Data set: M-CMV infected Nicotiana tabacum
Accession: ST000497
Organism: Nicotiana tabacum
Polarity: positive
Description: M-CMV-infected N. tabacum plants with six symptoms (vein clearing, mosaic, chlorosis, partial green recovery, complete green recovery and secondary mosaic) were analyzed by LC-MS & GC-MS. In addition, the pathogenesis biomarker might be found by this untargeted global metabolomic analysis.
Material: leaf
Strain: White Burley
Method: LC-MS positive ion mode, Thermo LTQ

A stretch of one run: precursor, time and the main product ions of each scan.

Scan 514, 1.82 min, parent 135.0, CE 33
Mass,I(rel)
89.0,100
135.0,21

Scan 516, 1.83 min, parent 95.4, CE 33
Mass,I(rel)
94.0,7
94.9,100
95.9,74

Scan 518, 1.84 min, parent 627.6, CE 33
Mass,I(rel)
188.3,4
219.2,34
391.3,4
465.5,4
544.6,63
545.6,18
570.4,100
571.5,27
584.6,21
585.6,7

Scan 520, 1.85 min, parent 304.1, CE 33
Mass,I(rel)
199.1,23
229.0,5
286.3,29
287.0,100

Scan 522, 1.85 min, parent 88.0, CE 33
Mass,I(rel)
71.0,1
87.9,100

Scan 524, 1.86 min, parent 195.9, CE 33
Mass,I(rel)
162.9,10
163.9,100
177.1,4
178.0,4
181.9,3

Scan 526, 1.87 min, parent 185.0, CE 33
Mass,I(rel)
110.0,3
134.0,100
166.0,4
167.1,10

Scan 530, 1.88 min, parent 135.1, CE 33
Mass,I(rel)
89.0,100
107.0,3
134.9,24

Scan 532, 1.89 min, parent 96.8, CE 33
Mass,I(rel)
68.0,1
68.9,1
96.8,100

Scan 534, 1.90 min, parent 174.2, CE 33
Mass,I(rel)
126.0,12
127.0,69
128.0,100
156.0,5
156.9,4

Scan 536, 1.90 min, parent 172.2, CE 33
Mass,I(rel)
124.1,9
125.1,48
126.1,100
127.1,85
154.0,3
155.0,6
156.1,4

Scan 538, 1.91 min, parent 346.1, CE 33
Mass,I(rel)
126.1,4
127.1,4
128.1,4
171.1,4
172.1,81
173.0,78
174.0,100
175.1,5

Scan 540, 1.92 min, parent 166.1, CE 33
Mass,I(rel)
120.0,100
121.0,3
149.0,4

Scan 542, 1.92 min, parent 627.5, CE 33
Mass,I(rel)
188.1,7
219.1,100
220.2,11
391.4,6
544.4,69
545.5,20
570.5,75
571.5,20
584.4,16
596.6,7

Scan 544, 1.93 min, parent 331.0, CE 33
Mass,I(rel)
119.9,8
166.0,100

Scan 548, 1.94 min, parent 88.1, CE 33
Mass,I(rel)
86.9,5
87.9,100

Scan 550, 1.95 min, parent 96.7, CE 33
Mass,I(rel)
95.9,64
96.9,100

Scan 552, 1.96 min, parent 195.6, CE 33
Mass,I(rel)
88.8,4
105.0,6
135.1,3
150.0,5
162.9,29
163.9,100
177.2,11
178.1,10
179.1,4
181.6,5

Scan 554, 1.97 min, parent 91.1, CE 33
Mass,I(rel)
89.9,100
90.8,34

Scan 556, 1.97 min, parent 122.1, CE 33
Mass,I(rel)
104.9,100
122.0,26

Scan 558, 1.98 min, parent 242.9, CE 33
Mass,I(rel)
105.0,5
121.9,100

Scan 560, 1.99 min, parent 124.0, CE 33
Mass,I(rel)
105.9,100
106.9,3

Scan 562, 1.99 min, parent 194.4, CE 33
Mass,I(rel)
104.8,46
133.0,17
134.9,18
147.9,15
161.9,100
163.0,31
167.1,11
175.1,25
176.0,21
177.0,49

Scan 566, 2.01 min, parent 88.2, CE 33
Mass,I(rel)
87.0,7
88.0,100

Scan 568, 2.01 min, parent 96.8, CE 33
Mass,I(rel)
55.0,1
96.9,100

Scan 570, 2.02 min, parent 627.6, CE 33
Mass,I(rel)
188.2,12
219.1,100
220.0,11
465.5,7
544.4,80
545.4,21
570.6,89
571.5,29
584.5,16
596.5,8

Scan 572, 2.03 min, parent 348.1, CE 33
Mass,I(rel)
169.0,100
180.0,10
313.1,7
329.2,37
330.3,12
330.9,30

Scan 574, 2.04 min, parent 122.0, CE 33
Mass,I(rel)
104.9,100
121.9,28

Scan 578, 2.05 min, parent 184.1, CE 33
Mass,I(rel)
123.9,21
167.0,100

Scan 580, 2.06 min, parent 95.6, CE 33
Mass,I(rel)
62.9,1
68.0,1
95.8,100

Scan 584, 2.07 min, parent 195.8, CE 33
Mass,I(rel)
122.1,4
163.1,16
163.9,100
177.1,4
178.1,7
179.1,4
181.8,5

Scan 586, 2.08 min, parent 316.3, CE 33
Mass,I(rel)
176.0,13
184.2,3
216.1,100
217.3,7
260.1,6

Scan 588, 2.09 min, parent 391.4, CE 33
Mass,I(rel)
149.0,14
161.9,16
163.1,6
170.0,4
188.2,9
219.2,100
220.2,12
279.1,4
308.3,4
334.3,3

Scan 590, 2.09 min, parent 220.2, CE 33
Mass,I(rel)
89.8,35
116.0,4
174.2,3
184.1,24
202.1,100
203.1,3

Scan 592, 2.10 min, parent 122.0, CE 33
Mass,I(rel)
104.9,100
122.0,32

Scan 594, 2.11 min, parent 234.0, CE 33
Mass,I(rel)
216.2,100
217.2,4

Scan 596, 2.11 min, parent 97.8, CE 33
Mass,I(rel)
54.9,4
69.0,4
97.9,100

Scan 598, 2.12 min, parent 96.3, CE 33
Mass,I(rel)
95.0,48
95.9,100

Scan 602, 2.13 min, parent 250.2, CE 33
Mass,I(rel)
83.8,100
136.0,14

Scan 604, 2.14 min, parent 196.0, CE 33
Mass,I(rel)
163.3,20
163.9,100
177.2,6
178.1,10
179.2,4
181.7,5

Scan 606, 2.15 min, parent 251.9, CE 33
Mass,I(rel)
83.9,6
84.9,4
137.1,3
235.0,100

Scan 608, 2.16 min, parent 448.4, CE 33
Mass,I(rel)
259.3,100
260.2,14
284.2,39
301.3,87
302.3,30
319.2,39
406.3,59
407.5,11
430.3,67
431.4,28

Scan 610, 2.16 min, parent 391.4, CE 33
Mass,I(rel)
149.0,14
162.1,16
163.1,3
170.1,4
188.1,9
201.0,3
219.1,100
220.3,11
308.3,5
334.4,5

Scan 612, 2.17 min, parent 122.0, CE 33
Mass,I(rel)
104.9,100
121.9,35

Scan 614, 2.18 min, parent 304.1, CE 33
Mass,I(rel)
199.0,20
285.3,4
286.3,23
287.0,100

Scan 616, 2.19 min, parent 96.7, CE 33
Mass,I(rel)
95.8,48
96.9,100

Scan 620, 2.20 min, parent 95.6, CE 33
Mass,I(rel)
94.8,100
95.9,90

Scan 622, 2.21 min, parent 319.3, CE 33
Mass,I(rel)
277.2,100
278.3,16
284.2,47
285.3,7
301.2,18
302.1,41
303.1,7

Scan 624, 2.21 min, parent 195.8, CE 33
Mass,I(rel)
163.9,100
177.3,4
178.1,7
181.6,5

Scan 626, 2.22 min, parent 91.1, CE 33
Mass,I(rel)
89.9,100
90.9,62

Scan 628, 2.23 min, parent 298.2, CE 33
Mass,I(rel)
118.8,4
163.0,8
280.4,25
281.0,100

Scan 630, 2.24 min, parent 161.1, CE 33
Mass,I(rel)
143.9,100

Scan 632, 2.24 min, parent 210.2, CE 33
Mass,I(rel)
191.2,29
192.2,100
193.1,43

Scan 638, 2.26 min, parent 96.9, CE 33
Mass,I(rel)
55.0,1
68.9,2
79.0,1
96.8,100

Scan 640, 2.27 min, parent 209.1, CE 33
Mass,I(rel)
190.1,20
191.1,100
192.1,93
193.1,13

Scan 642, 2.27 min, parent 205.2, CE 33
Mass,I(rel)
188.0,100

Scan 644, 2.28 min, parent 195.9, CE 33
Mass,I(rel)
163.1,16
163.9,100
177.2,6
178.1,11
181.6,5

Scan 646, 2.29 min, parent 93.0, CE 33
Mass,I(rel)
60.9,2
73.1,1
73.9,1
74.9,4
92.8,100

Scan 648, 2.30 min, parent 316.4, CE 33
Mass,I(rel)
101.9,100
102.9,5
114.9,4
123.0,30
184.1,9
255.1,3

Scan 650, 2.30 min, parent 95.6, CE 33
Mass,I(rel)
66.9,1
96.0,100

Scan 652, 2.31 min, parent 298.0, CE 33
Mass,I(rel)
119.1,17
135.8,93
163.0,6
214.1,4
237.0,4
254.2,3
266.0,6
279.2,14
280.2,22
280.9,100

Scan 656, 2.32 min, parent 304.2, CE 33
Mass,I(rel)
199.1,16
285.4,3
286.8,100

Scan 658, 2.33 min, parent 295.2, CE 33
Mass,I(rel)
123.0,4
193.1,9
223.6,100
248.3,4
250.5,24
251.4,4
261.8,47
276.5,20
277.2,82
278.2,4

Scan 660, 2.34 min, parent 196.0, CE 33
Mass,I(rel)
163.2,18
164.0,100
177.0,4
178.0,7
179.1,3
181.9,4

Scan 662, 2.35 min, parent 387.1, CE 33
Mass,I(rel)
174.2,26
190.1,48
322.7,3
350.7,4
351.6,45
352.2,100
369.1,5
370.0,6

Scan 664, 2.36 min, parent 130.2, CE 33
Mass,I(rel)
74.0,3
110.9,1
130.0,100

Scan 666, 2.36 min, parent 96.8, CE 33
Mass,I(rel)
69.0,1
96.9,100

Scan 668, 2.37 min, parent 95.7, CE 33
Mass,I(rel)
94.9,100
96.0,93

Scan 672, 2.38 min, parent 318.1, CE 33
Mass,I(rel)
121.0,5
179.2,5
180.1,5
186.9,15
205.0,75
229.0,34
247.1,60
265.0,100
283.0,3
300.9,74

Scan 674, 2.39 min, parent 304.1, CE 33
Mass,I(rel)
199.1,21
285.3,3
286.4,28
287.0,100

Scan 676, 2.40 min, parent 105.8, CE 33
Mass,I(rel)
72.9,3
87.0,3
87.9,4
88.9,3
106.0,100

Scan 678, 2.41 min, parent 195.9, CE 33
Mass,I(rel)
162.8,10
163.8,100
177.1,4
178.1,5
181.9,4

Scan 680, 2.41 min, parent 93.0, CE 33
Mass,I(rel)
60.9,2
65.0,1
74.9,3
90.9,2
93.0,100

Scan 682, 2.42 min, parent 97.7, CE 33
Mass,I(rel)
54.9,2
69.0,6
97.9,100

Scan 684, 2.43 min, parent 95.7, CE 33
Mass,I(rel)
94.9,100
95.9,96

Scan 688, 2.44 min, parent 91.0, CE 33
Mass,I(rel)
89.9,100
90.8,54

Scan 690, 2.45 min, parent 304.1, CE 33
Mass,I(rel)
199.0,18
286.8,100

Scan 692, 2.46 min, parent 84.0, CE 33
Mass,I(rel)
82.9,4
83.9,100

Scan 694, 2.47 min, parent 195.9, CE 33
Mass,I(rel)
163.1,13
163.9,100
177.2,6
178.1,5
181.7,5

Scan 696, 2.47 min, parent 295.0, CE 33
Mass,I(rel)
197.9,3
223.7,8
250.9,3
262.1,3
276.2,4
277.8,100

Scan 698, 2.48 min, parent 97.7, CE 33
Mass,I(rel)
54.9,2
68.9,3
69.9,1
97.9,100

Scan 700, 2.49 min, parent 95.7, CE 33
Mass,I(rel)
94.9,100
95.9,95

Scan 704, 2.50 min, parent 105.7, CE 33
Mass,I(rel)
72.9,4
86.9,4
87.9,5
88.9,2
106.0,100

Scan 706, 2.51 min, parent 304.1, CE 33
Mass,I(rel)
199.1,17
285.8,7
286.8,100

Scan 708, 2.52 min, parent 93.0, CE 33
Mass,I(rel)
60.9,1
74.9,1
92.9,100

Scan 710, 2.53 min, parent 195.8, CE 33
Mass,I(rel)
163.1,20
163.9,100
177.1,5
178.0,5
179.0,3
181.7,5

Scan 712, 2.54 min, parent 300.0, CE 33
Mass,I(rel)
283.1,100

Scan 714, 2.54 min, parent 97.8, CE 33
Mass,I(rel)
68.8,3
69.9,1
97.9,100

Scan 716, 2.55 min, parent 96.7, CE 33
Mass,I(rel)
68.9,1
96.9,100

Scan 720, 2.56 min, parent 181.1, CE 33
Mass,I(rel)
122.0,39
132.9,57
134.0,100
135.0,30
136.0,44
148.9,24
153.1,9
162.0,8
163.0,50
163.9,87

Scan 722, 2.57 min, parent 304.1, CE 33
Mass,I(rel)
199.1,20
285.3,4
286.3,13
286.9,100

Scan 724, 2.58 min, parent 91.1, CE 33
Mass,I(rel)
61.9,1
90.9,100

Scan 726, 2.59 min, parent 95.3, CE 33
Mass,I(rel)
67.0,100
76.0,8

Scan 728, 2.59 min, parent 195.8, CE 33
Mass,I(rel)
162.9,10
163.9,100
177.2,3
178.1,4
181.8,5

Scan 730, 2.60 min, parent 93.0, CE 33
Mass,I(rel)
56.8,1
61.0,2
90.9,1
92.9,100

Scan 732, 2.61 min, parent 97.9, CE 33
Mass,I(rel)
54.9,3
68.9,2
70.0,1
98.0,100

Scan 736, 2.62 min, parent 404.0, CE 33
Mass,I(rel)
180.1,4
207.0,24
225.0,100

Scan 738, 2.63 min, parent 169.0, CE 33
Mass,I(rel)
150.9,100

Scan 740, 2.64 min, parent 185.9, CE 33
Mass,I(rel)
109.9,71
111.0,6
139.1,4
157.0,8
158.0,3
167.0,40
168.0,13
169.0,100

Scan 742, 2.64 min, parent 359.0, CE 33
Mass,I(rel)
190.0,11
191.0,100
